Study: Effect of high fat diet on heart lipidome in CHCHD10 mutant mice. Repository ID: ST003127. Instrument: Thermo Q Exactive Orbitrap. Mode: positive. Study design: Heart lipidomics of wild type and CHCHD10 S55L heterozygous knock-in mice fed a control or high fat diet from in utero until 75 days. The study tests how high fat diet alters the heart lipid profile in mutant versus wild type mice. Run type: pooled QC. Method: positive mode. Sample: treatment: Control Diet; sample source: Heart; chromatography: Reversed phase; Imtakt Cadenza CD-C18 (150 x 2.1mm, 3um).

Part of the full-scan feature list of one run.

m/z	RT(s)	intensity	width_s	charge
591.4401	1345	5.3e5	10	-
974.8364	1345	4.7e5	8	-
627.5694	1345	4.4e5	5	-
1041.8037	1345	4.2e5	5	-
904.7581	1347	6.8e6	12	1
830.6609	1347	4.7e6	8	1
651.6466	1347	3.5e6	8	1
654.6020	1347	3.3e6	8	1
1004.7873	1347	3.3e6	7	1
698.6068	1347	9.3e5	8	1
988.8518	1347	7.7e5	10	1
838.6694	1347	6.8e5	10	-
1080.8173	1347	5.2e5	12	-
1049.8237	1347	4.4e5	12	-
930.7742	1348	4.1e6	12	1
1030.8023	1348	3.8e6	12	1
644.6338	1348	2.5e6	13	1
759.6336	1348	1.4e6	39	-
886.7222	1348	1.1e6	10	-
881.4714	1348	8.9e5	7	-
674.6059	1348	8.1e5	12	-
620.5738	1348	6.3e5	8	-
839.6706	1348	6.1e5	11	-
737.0561	1348	5.4e5	33	-
871.6975	1348	4.3e5	12	-
613.5698	1349	5.8e6	8	-
662.6428	1349	4.9e6	11	1
648.6052	1349	3.8e6	7	1
614.5727	1349	3.8e6	9	-
625.6319	1349	3.1e6	8	1
841.6790	1349	2.8e6	7	1
835.6011	1349	2.1e6	54	-
1056.8191	1349	2.1e6	11	1
744.6459	1349	1.8e6	11	1
833.7038	1349	1.3e6	13	-
860.7069	1349	1.2e6	12	1
887.7264	1349	1.0e6	11	-
619.5661	1349	7.9e5	10	-
782.6285	1349	5.5e5	10	-
840.6824	1349	5.3e5	9	-
668.6533	1351	6.6e6	8	1
726.6361	1351	3.2e6	8	1
819.6252	1351	1.5e6	7	1
823.7122	1351	1.4e6	7	-
706.6324	1351	9.6e5	8	1
585.4860	1351	5.4e5	7	-
796.6316	1352	3.3e6	8	-
673.5169	1352	2.4e6	9	1
737.7469	1352	2.4e6	9	1
813.6543	1352	1.9e6	8	-
724.7360	1352	1.6e6	7	-
694.6812	1352	1.3e6	8	-
600.6051	1352	1.2e6	7	1
681.6694	1352	7.6e5	6	-
264.2678	1352	5.6e5	7	-
1121.9949	1352	5.4e5	49	-
658.6103	1352	4.5e5	5	-
647.4591	1353	4.9e6	7	1
547.4714	1353	4.9e6	9	1
752.6737	1353	3.8e6	7	1
700.6228	1353	3.3e6	7	1
1058.8127	1353	3.1e6	8	1
858.7172	1353	2.2e6	9	1
738.6575	1353	2.0e6	7	1
778.6889	1353	1.7e6	7	1
724.6464	1353	1.1e6	7	-
764.6754	1353	1.1e6	8	-
1075.8409	1353	1.1e6	7	-
908.7846	1353	9.9e5	54	-
411.3458	1353	5.2e5	9	-
521.4562	1353	4.5e5	7	-
960.8180	1353	4.3e5	26	-
409.3302	1355	6.5e6	7	1
577.5188	1355	5.2e6	15	1
383.3145	1355	4.9e6	8	1
766.6897	1355	3.4e6	7	1
551.5033	1355	1.9e6	9	1
832.7032	1355	1.9e6	18	-
792.7049	1355	1.6e6	7	-
1078.8163	1355	6.9e5	12	1
676.6218	1355	5.6e5	12	-
920.3093	1356	5.2e6	11	1
799.6439	1356	2.3e6	15	-
935.8078	1356	1.4e6	23	-
1055.2947	1356	6.6e5	8	1
1007.7847	1356	6.4e5	8	-
748.5253	1356	5.9e5	40	-
806.5686	1357	4.1e6	26	1
617.5122	1357	3.6e6	14	1
782.5682	1357	3.2e6	25	1
808.5807	1357	2.2e6	24	-
813.6869	1357	2.0e6	11	-
1169.7373	1357	1.9e6	12	1
851.4821	1357	1.8e6	11	1
882.7165	1357	1.2e6	23	1
832.5807	1357	7.7e5	11	-
908.7326	1357	6.2e5	8	-
833.4707	1359	4.1e6	14	1
621.6284	1359	3.3e6	11	1
754.6506	1359	1.3e6	10	-
337.2729	1360	4.3e6	23	1
781.4571	1360	3.0e6	8	1
850.4977	1360	2.5e6	19	-
782.6841	1360	1.7e6	14	1
660.6001	1360	9.0e5	15	-
367.3200	1360	8.7e5	10	-
599.4235	1360	8.0e5	7	-
395.3512	1360	4.8e5	8	-
808.7012	1362	2.7e6	17	1
900.7395	1362	1.2e6	11	1
1034.8159	1362	9.5e5	24	1
1180.9095	1362	4.3e5	7	-
642.6022	1363	5.7e6	10	1
607.5640	1363	4.6e6	10	1
874.7228	1363	2.9e6	10	1
633.5804	1363	2.5e6	10	1
811.6014	1363	2.4e6	45	-
341.3042	1363	1.9e6	10	1
784.6418	1363	1.7e6	8	1
676.6574	1363	1.5e6	11	1
369.3356	1363	1.2e6	8	1
784.5832	1363	1.1e6	29	-
702.6363	1363	9.5e5	11	1
1014.7867	1363	8.5e5	11	1
809.5848	1363	8.3e5	26	-
660.5554	1363	7.0e5	22	-
651.5905	1363	6.9e5	8	-
755.6534	1363	6.7e5	7	-
370.4037	1363	6.1e5	10	-
634.5399	1364	3.8e6	28	1
720.6490	1364	3.4e6	8	1
587.5034	1364	2.5e6	8	1
934.8037	1364	1.7e6	23	-
1044.7962	1364	1.2e6	7	1
869.7212	1364	1.1e6	19	1
675.5353	1364	8.4e5	10	1
682.6689	1364	8.3e5	10	1
639.6485	1364	7.0e5	7	-
895.7372	1364	6.8e5	15	1
712.6814	1364	5.4e5	8	-
909.7911	1364	5.1e5	20	-
643.5291	1364	5.0e5	6	-
859.4866	1364	4.3e5	10	-
737.7473	1366	2.9e6	7	1
694.6793	1366	1.5e6	7	1
855.7422	1366	1.5e6	13	1
614.6222	1366	1.3e6	8	1
708.6961	1366	1.3e6	7	1
609.5811	1366	1.2e6	7	1
620.7065	1366	1.2e6	7	-
673.5166	1366	1.1e6	11	-
565.5549	1366	9.8e5	4	-
658.6466	1366	9.3e5	10	1
654.6219	1366	8.8e5	11	1
583.5668	1366	7.3e5	7	1
846.2901	1366	6.0e5	20	-
696.6124	1367	6.3e6	8	1
608.6323	1367	2.5e6	8	1
815.6991	1367	2.2e6	15	-
751.7640	1367	2.1e6	8	1
670.5969	1367	1.6e6	8	1
661.6114	1367	1.1e6	7	1
591.5701	1367	1.1e6	8	1
723.7309	1367	1.0e6	8	1
837.6170	1367	8.9e5	30	-
1059.8274	1367	8.0e5	14	1
794.5662	1367	7.5e5	28	-
613.5177	1367	5.7e5	8	-
1042.8162	1367	5.3e5	8	-
383.3297	1367	5.0e5	22	-
994.3283	1368	4.4e6	10	1
1032.8195	1368	3.1e6	8	1
760.6424	1368	2.6e6	23	1
722.6273	1368	2.3e6	10	1
872.7081	1368	1.4e6	7	1
881.7568	1368	1.1e6	13	1
1129.3151	1368	7.2e5	8	1
1128.3142	1368	6.2e5	7	-
340.2922	1368	4.6e5	17	-
834.7162	1370	3.4e6	21	1
932.7878	1370	2.1e6	13	1
635.5949	1370	1.2e6	8	1
698.6464	1370	9.7e5	10	1
822.7159	1370	5.8e5	15	-
617.5833	1370	5.5e5	13	1
1020.7961	1370	4.7e5	6	-
1058.8127	1371	1.4e6	7	-
796.6997	1371	1.4e6	9	1
708.6478	1371	1.1e6	14	1
1171.7518	1371	8.0e5	11	1
704.6894	1371	5.2e5	9	-
785.5866	1371	4.7e5	18	-
788.6146	1373	5.7e6	20	1
861.7354	1373	2.3e6	17	-
1028.8020	1373	1.9e6	13	1
636.5548	1373	1.9e6	15	1
836.6108	1373	1.9e6	47	-
565.5662	1373	1.3e6	10	-
835.4858	1373	1.1e6	15	-
634.7214	1373	9.9e5	8	1
852.5151	1373	9.2e5	14	-
759.5719	1373	7.1e5	23	-
838.6274	1373	6.9e5	28	-
686.5705	1373	6.6e5	14	-
619.5264	1373	6.3e5	15	-
876.8005	1373	6.3e5	14	-
699.5929	1373	5.4e5	9	-
777.5584	1373	4.7e5	6	-
663.5742	1373	4.3e5	21	-
682.6322	1374	1.6e6	10	1
911.7508	1374	8.0e5	18	-
1054.8171	1374	7.2e5	14	1
828.6484	1376	5.8e6	8	1
886.7468	1376	2.7e6	29	1
794.6185	1376	1.5e6	10	-
754.6665	1376	1.4e6	7	-
936.7630	1376	1.1e6	17	1
769.5560	1376	5.7e5	19	-
664.6590	1377	5.3e6	10	1
652.6587	1377	5.1e6	7	1
860.7318	1377	3.7e6	19	-
1068.3471	1377	3.5e6	8	1
892.7194	1377	3.4e6	7	1
646.6480	1377	3.1e6	10	1
787.6038	1377	1.4e6	28	-
810.6585	1377	1.2e6	11	1
696.6849	1377	1.2e6	10	1
1182.9256	1377	7.4e5	7	1
746.6621	1377	6.3e5	14	-
610.5395	1377	5.9e5	14	-
776.5565	1377	5.5e5	21	-
770.6649	1377	5.5e5	4	-
437.3616	1378	2.6e6	8	1
840.7607	1378	2.5e6	15	1
551.5032	1378	1.8e6	9	1
910.7484	1378	1.6e6	21	-
806.7217	1378	1.3e6	8	1
782.6434	1378	1.3e6	7	1
820.7365	1378	1.1e6	8	1
653.5473	1378	1.0e6	13	-
849.7509	1378	9.8e5	8	1
875.7657	1378	9.5e5	10	1
836.6753	1378	8.0e5	19	-
888.7058	1378	7.5e5	8	1
959.7900	1378	6.4e5	5	-
792.7060	1378	6.2e5	8	-
831.7399	1378	6.0e5	8	1
1035.8176	1378	5.5e5	10	-
375.1754	1378	5.3e5	10	-
730.6670	1378	5.1e5	7	-
780.7063	1380	3.3e6	8	1
794.7214	1380	3.2e6	8	-
411.3459	1380	2.7e6	8	1
549.4870	1380	2.3e6	12	1
839.7500	1380	2.0e6	9	-
912.7629	1380	1.8e6	34	1
752.6766	1380	1.5e6	7	1
766.6905	1380	1.5e6	8	-
615.5335	1380	1.3e6	10	1
748.6427	1380	1.3e6	7	-
768.7053	1380	1.0e6	7	-
883.7721	1380	1.0e6	7	1
1004.8019	1380	1.0e6	8	-
784.6573	1380	9.3e5	5	-
969.8340	1380	9.2e5	5	-
826.6766	1380	9.2e5	5	-
622.6484	1380	8.7e5	11	-
862.6906	1380	8.4e5	11	-
958.7869	1380	6.3e5	8	-
751.6546	1380	6.2e5	7	-
704.6541	1380	5.4e5	6	-
750.5570	1380	5.1e5	9	-
836.7305	1381	5.7e6	17	1
1042.8190	1381	3.6e6	6	1
810.7166	1381	2.8e6	12	1
786.6584	1381	2.1e6	21	-
857.7566	1381	1.9e6	12	1
605.5478	1381	1.8e6	5	-
938.7783	1381	1.6e6	7	-
409.3301	1381	1.5e6	5	-
1187.7483	1381	1.4e6	5	-
784.7004	1381	6.8e5	5	-
972.8556	1381	6.1e5	11	-
845.7213	1381	6.0e5	13	-
944.8239	1381	4.3e5	13	-
862.7467	1382	7.9e6	18	1
722.6634	1382	4.4e6	6	1
809.4903	1382	3.5e6	5	-
636.7005	1382	1.9e6	9	-
963.7935	1382	1.2e6	5	1
385.2729	1382	7.8e5	23	-
630.5524	1384	2.9e6	22	-
696.6494	1384	2.6e6	9	1
597.5387	1384	1.9e6	6	-
546.5105	1384	1.6e6	9	-
449.4131	1384	1.4e6	9	-
493.3303	1384	1.4e6	8	-
271.2412	1384	1.1e6	11	-
531.4917	1384	1.1e6	6	-
423.3976	1384	1.1e6	10	-
543.4912	1384	1.0e6	9	-
853.6799	1385	9.2e6	13	-
778.6213	1385	7.6e6	9	1
387.2521	1385	6.3e6	9	-
507.3459	1385	6.1e6	10	1
331.1896	1385	5.9e6	10	1
327.3039	1385	5.2e6	12	1
599.5530	1385	5.0e6	10	-
617.4546	1385	4.8e6	10	1
549.3933	1385	4.2e6	9	1
563.4090	1385	3.8e6	9	-
427.2835	1385	3.7e6	9	1
521.3618	1385	3.6e6	9	1
589.4250	1385	3.4e6	9	-
413.2676	1385	3.2e6	9	-
657.4871	1385	2.6e6	9	-
1142.3666	1385	2.6e6	5	1
259.2414	1385	2.5e6	10	-
643.4713	1385	2.4e6	5	-
731.5733	1385	2.2e6	9	-
537.3918	1385	2.0e6	9	-
355.3352	1385	1.8e6	6	-
299.2726	1385	1.7e6	9	-
273.2570	1385	1.6e6	6	-
325.2881	1385	1.6e6	8	-
753.5791	1385	1.6e6	9	-
421.3816	1385	1.5e6	8	-
907.7739	1385	1.5e6	10	-
353.3193	1385	1.2e6	10	-
251.1271	1385	7.3e5	9	-
483.3462	1385	7.1e5	6	-
777.6167	1386	9.4e6	9	-
699.5338	1386	9.0e6	9	1
739.5651	1386	7.9e6	9	1
888.7634	1386	7.8e6	18	1
373.2364	1386	7.1e6	9	1
838.6670	1386	6.5e6	8	-
575.4084	1386	6.0e6	9	1
685.5182	1386	5.8e6	8	1
727.5653	1386	5.2e6	10	1
481.3302	1386	4.7e6	9	1
631.4709	1386	4.5e6	9	1
477.4448	1386	4.4e6	8	1
439.2836	1386	4.2e6	10	1
823.6564	1386	3.7e6	12	1
409.3820	1386	3.4e6	9	1
600.5567	1386	3.3e6	8	-
585.5387	1386	3.1e6	9	1
341.3195	1386	3.0e6	10	-
465.4447	1386	2.8e6	9	1
381.3508	1386	2.8e6	8	-
381.2415	1386	2.7e6	6	-
475.4291	1386	2.4e6	9	-
367.3355	1386	2.3e6	6	-
263.1271	1386	2.3e6	6	-
611.5545	1386	1.9e6	9	-
355.2259	1386	9.3e5	10	-
367.2262	1386	9.3e5	5	-
469.3314	1386	9.3e5	11	-
275.1271	1386	9.2e5	11	-
345.2054	1386	8.4e5	5	-
767.6341	1386	7.4e5	9	-
315.3041	1386	7.4e5	9	-
371.2210	1386	7.1e5	11	-
495.3457	1387	4.3e6	9	1
395.3663	1387	3.6e6	9	-
463.4286	1387	3.0e6	9	-
781.6104	1387	2.8e6	10	-
319.1898	1387	2.7e6	9	-
285.2571	1387	2.6e6	9	-
880.7575	1387	2.3e6	9	-
658.4893	1387	2.2e6	10	-
590.4274	1387	2.2e6	9	-
687.5330	1387	1.8e6	9	-
435.3977	1387	1.8e6	8	-
725.5480	1387	1.7e6	10	-
449.3040	1387	9.5e5	11	-
359.2208	1387	9.3e5	9	-
407.3661	1387	8.6e5	10	-
551.4082	1387	8.1e5	9	-
951.7348	1387	7.5e5	10	-
599.4766	1387	6.7e5	11	-
545.5076	1389	4.7e6	12	-
914.7787	1389	4.4e6	28	1
313.2884	1389	2.5e6	9	-
453.2990	1389	2.4e6	9	-
564.4120	1389	1.5e6	10	-
532.4107	1389	1.4e6	21	-
287.2725	1389	8.1e5	10	-
333.2054	1389	7.9e5	11	-
369.3508	1389	5.8e5	50	-
833.5834	1390	3.0e6	13	-
964.7930	1390	1.6e6	8	1
636.6639	1390	1.4e6	6	-
388.2555	1390	1.4e6	10	-
339.3040	1390	1.3e6	9	-
637.6120	1390	1.2e6	9	-
828.6823	1391	7.2e6	10	1
982.7096	1391	2.0e6	8	-
899.7650	1391	1.9e6	10	-
